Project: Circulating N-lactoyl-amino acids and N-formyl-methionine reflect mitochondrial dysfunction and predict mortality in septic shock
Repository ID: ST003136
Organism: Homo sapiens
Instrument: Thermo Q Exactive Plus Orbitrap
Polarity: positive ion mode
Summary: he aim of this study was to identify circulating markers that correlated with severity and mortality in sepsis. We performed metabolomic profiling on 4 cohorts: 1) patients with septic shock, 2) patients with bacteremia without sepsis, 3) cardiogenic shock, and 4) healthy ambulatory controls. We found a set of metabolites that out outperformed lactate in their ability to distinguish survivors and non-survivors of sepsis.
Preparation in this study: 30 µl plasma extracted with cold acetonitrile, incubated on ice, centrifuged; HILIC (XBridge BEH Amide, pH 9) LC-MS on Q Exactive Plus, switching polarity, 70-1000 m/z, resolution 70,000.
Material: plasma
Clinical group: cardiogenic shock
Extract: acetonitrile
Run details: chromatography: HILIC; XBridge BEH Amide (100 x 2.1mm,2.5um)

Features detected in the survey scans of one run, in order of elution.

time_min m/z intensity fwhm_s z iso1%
14.82 174.185 3.2e4 12 - -
14.84 205.170 3.8e4 13 - -
14.86 359.124 2.1e5 75 - -
14.86 391.960 7.5e4 39 1 23
14.86 308.116 3.0e4 66 - -
14.88 364.142 5.8e4 91 1 21
14.90 386.124 8.6e4 70 1 21
14.90 288.087 6.4e4 64 - -
14.90 360.985 5.6e4 62 - -
14.90 310.132 4.8e4 68 - -
14.92 337.142 1.8e5 116 - -
14.92 191.154 1.4e5 16 1 14
14.92 289.071 8.6e4 83 - -
14.92 266.106 6.8e4 91 - -
14.92 172.097 6.5e4 85 - -
14.92 346.131 4.5e4 63 - -
14.92 278.106 4.2e4 51 - -
14.92 312.155 4.1e4 51 - -
14.92 302.982 3.6e4 50 - -
14.92 188.958 3.0e4 50 - -
14.95 165.139 7.1e4 10 - -
14.99 243.134 7.6e4 84 - -
14.99 290.105 3.4e4 64 - -
15.01 75.055 4.9e5 443 - -
15.01 114.091 4.9e5 245 - -
15.01 177.139 1.9e5 10 1 11
15.01 146.980 7.9e4 50 - -
15.01 322.910 7.0e4 70 - -
15.01 275.094 5.7e4 64 - -
15.01 185.165 4.1e4 7 - -
15.01 324.147 3.2e4 83 - -
15.03 74.096 3.4e5 436 - -
15.06 137.107 2.4e5 12 1 8
15.06 120.081 2.4e5 12 1 10
15.06 346.946 3.5e4 63 - -
15.06 248.095 3.2e4 53 - -
15.08 265.116 4.9e4 46 - -
15.08 518.901 4.0e4 46 1 31
15.10 101.115 3.2e4 38 - -
15.12 144.982 1.6e5 58 - -
15.12 513.945 4.1e4 38 - -
15.12 136.112 4.0e4 9 - -
15.12 338.884 3.5e4 57 - -
15.12 190.957 3.1e4 49 - -
15.21 700.627 7.6e4 21 1 49
15.23 119.126 3.4e4 49 - -
15.39 415.211 3.3e4 28 - -
15.41 86.096 8.7e4 38 - -
15.41 138.077 3.3e4 26 - -
15.43 118.123 4.5e5 431 - -
15.43 758.569 2.2e5 16 - -
15.43 760.584 1.1e5 16 1 47
15.43 104.107 1.0e5 16 - -
15.43 794.888 9.3e4 17 - -
15.43 786.600 5.1e4 19 1 44
15.43 80.948 4.8e4 64 - -
15.43 777.861 4.6e4 17 - -
15.43 807.573 4.3e4 12 - -
